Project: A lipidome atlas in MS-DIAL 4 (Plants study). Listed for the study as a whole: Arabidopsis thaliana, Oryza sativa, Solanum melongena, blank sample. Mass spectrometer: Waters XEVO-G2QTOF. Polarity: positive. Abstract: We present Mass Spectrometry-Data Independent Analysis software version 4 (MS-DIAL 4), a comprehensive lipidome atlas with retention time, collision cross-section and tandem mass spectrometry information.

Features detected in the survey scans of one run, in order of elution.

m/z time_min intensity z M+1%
107.068 12.26 2.8e2 - -
450.351 12.26 7.6e2 - -
125.106 12.26 7.3e2 - -
139.122 12.26 6.1e2 - -
111.091 12.26 1.2e3 - -
156.113 12.26 4.2e2 - -
237.167 12.26 3.6e2 - -
279.160 12.27 1.2e3 1 31
338.342 12.27 5.6e2 - -
251.184 12.27 9.2e2 - -
241.205 12.27 4.3e2 - -
199.172 12.28 6.3e2 - -
267.184 12.28 4.3e2 - -
195.115 12.28 3.5e2 - -
987.803 12.28 3.2e2 - -
129.068 12.28 3.1e2 - -
485.422 12.28 2.8e2 - -
149.931 12.29 1.5e3 - -
449.337 12.29 9.5e2 - -
128.108 12.29 4.3e2 - -
118.088 12.29 3.7e2 - -
207.156 12.29 3.6e2 - -
139.045 12.29 2.9e2 - -
261.154 12.29 4.4e2 - -
205.083 12.29 4.3e2 - -
283.266 12.29 3.2e2 - -
234.057 12.30 4.4e2 - -
156.137 12.30 3.1e2 - -
894.548 12.30 2.5e3 - -
893.530 12.30 1.6e3 - -
892.543 12.30 7.8e2 1 88
393.290 12.30 4.3e2 - -
171.148 12.30 7.6e2 - -
228.196 12.30 4.9e2 - -
199.176 12.31 4.2e2 - -
217.108 12.31 2.7e2 - -
129.063 12.32 5.4e2 - -
280.155 12.32 3.3e2 - -
413.269 12.32 8.3e2 1 27
193.144 12.32 4.3e2 - -
1036.997 12.33 6.5e2 - -
279.160 12.33 1.1e3 - -
419.310 12.33 6.2e2 - -
449.330 12.33 5.6e2 - -
125.104 12.33 3.6e2 - -
690.504 12.33 3.3e2 - -
392.286 12.34 2.3e3 - -
327.077 12.34 2.7e2 - -
444.411 12.34 3.3e2 - -
198.162 12.34 3.2e2 - -
427.382 12.34 1.4e3 - -
171.150 12.34 7.2e2 - -
139.121 12.34 4.3e2 - -
1038.980 12.34 3.8e2 - -
418.246 12.34 3.3e2 - -
1052.017 12.34 2.8e2 - -
427.378 12.35 1.3e3 - -
198.158 12.35 3.6e2 - -
199.001 12.35 2.7e2 - -
419.318 12.35 5.9e2 - -
139.046 12.35 3.4e2 - -
139.124 12.36 5.2e2 - -
893.537 12.36 3.2e2 - -
309.232 12.36 2.8e2 - -
428.385 12.36 4.3e2 - -
381.294 12.36 2.8e2 - -
393.289 12.37 3.9e2 - -
234.060 12.37 2.8e2 - -
1036.985 12.37 1.7e3 1 71
413.271 12.37 5.9e2 - -
1079.007 12.37 5.4e2 - -
115.083 12.37 3.3e2 - -
327.079 12.37 3.1e2 - -
118.086 12.37 2.8e2 - -
1053.008 12.37 6.4e2 - -
103.111 12.37 5.9e2 - -
199.168 12.37 4.1e2 - -
690.509 12.37 3.2e2 - -
271.279 12.38 3.6e2 - -
996.945 12.38 3.0e2 - -
228.195 12.38 8.7e2 - -
280.159 12.38 2.7e2 - -
114.091 12.39 5.6e2 - -
139.037 12.39 3.9e2 - -
868.894 12.39 3.8e2 - -
171.134 12.39 3.5e2 - -
1011.970 12.39 2.7e3 1 38
961.959 12.39 6.9e2 1 48
151.096 12.39 6.9e2 - -
125.103 12.39 6.4e2 - -
987.797 12.40 5.6e2 - -
449.333 12.40 7.8e2 - -
156.109 12.40 3.9e2 - -
171.138 12.40 2.9e2 - -
309.224 12.40 2.9e2 - -
960.935 12.41 7.6e2 - -
986.974 12.41 7.3e2 - -
393.295 12.41 6.4e2 - -
195.123 12.41 5.7e2 - -
450.366 12.41 5.5e2 - -
1052.014 12.41 4.5e2 - -
871.593 12.41 4.1e2 - -
872.574 12.41 4.6e2 - -
1016.931 12.41 3.9e2 - -
436.339 12.41 3.0e2 - -
132.102 12.41 2.8e2 - -
971.941 12.42 5.5e2 - -
139.043 12.42 5.0e2 - -
987.995 12.42 4.2e2 - -
988.979 12.42 3.1e2 - -
986.793 12.42 4.1e2 - -
970.954 12.43 6.8e2 - -
1051.992 12.43 6.5e2 1 95
996.953 12.43 5.2e2 - -
205.083 12.43 3.0e2 - -
413.260 12.43 7.2e2 - -
449.344 12.43 4.6e2 - -
444.407 12.43 4.3e2 - -
1079.028 12.43 2.8e2 - -
131.035 12.44 6.0e2 - -
986.804 12.44 4.1e2 - -
871.565 12.44 7.1e2 - -
142.123 12.44 4.2e2 - -
1054.014 12.45 9.3e2 - -
338.342 12.45 5.8e2 - -
155.102 12.45 4.4e2 - -
158.154 12.45 3.2e2 - -
171.133 12.45 3.0e2 - -
241.204 12.45 2.9e2 - -
971.927 12.45 7.5e2 - -
156.135 12.45 4.6e2 - -
237.169 12.45 3.1e2 - -
1099.834 12.45 2.7e2 - -
1038.979 12.46 7.5e2 - -
444.402 12.46 4.0e2 - -
524.399 12.46 2.9e2 - -
129.102 12.46 1.1e3 - -
167.035 12.46 1.0e3 - -
449.337 12.46 6.6e2 - -
986.966 12.46 6.5e2 - -
381.299 12.46 3.1e2 - -
997.950 12.47 6.7e2 - -
234.054 12.47 3.5e2 - -
1061.815 12.47 2.8e2 - -
198.161 12.47 5.4e2 - -
872.583 12.47 4.8e2 - -
338.337 12.48 4.2e2 - -
169.130 12.48 2.7e2 - -
156.116 12.48 3.6e2 - -
139.123 12.48 3.4e2 - -
427.378 12.48 1.3e3 - -
970.935 12.48 9.9e2 1 77
381.295 12.48 2.8e2 - -
139.046 12.48 2.8e2 - -
114.089 12.49 4.8e2 - -
987.974 12.49 4.0e2 - -
450.355 12.49 7.0e2 - -
393.288 12.49 5.3e2 - -
103.111 12.50 5.2e2 - -
1053.009 12.50 5.0e2 - -
1012.987 12.50 4.9e2 - -
996.959 12.50 3.8e2 - -
131.029 12.50 3.2e2 - -
293.203 12.50 2.8e2 - -
997.964 12.50 5.4e2 - -
988.798 12.50 2.7e2 - -
182.188 12.50 2.7e2 - -
228.196 12.51 5.7e2 - -
1052.002 12.51 4.6e2 - -
871.592 12.51 4.1e2 - -
116.106 12.51 3.0e2 - -
436.339 12.51 6.0e2 - -
193.138 12.51 4.5e2 - -
156.140 12.51 3.6e2 - -
102.093 12.51 3.4e2 - -
157.134 12.51 3.3e2 - -
113.070 12.51 3.0e2 - -
299.224 12.51 2.7e2 - -
392.283 12.52 1.7e3 - -
251.184 12.52 1.1e3 - -
153.125 12.52 6.0e2 - -
413.268 12.53 7.2e2 - -
226.186 12.53 3.7e2 - -
371.317 12.54 4.6e2 - -
450.359 12.54 7.1e2 - -
893.540 12.54 3.3e2 - -
190.955 12.54 1.1e3 - -
971.921 12.54 3.7e2 - -
393.292 12.54 3.4e2 - -
199.174 12.55 4.3e2 - -
118.084 12.55 3.6e2 - -
139.125 12.55 3.2e2 - -
139.120 12.55 3.8e2 - -
205.083 12.55 3.5e2 - -
908.910 12.56 4.3e2 - -
1012.966 12.56 3.3e2 - -
381.295 12.56 7.8e2 - -
449.327 12.57 8.2e2 - -
419.312 12.57 5.8e2 - -
156.110 12.57 4.9e2 - -
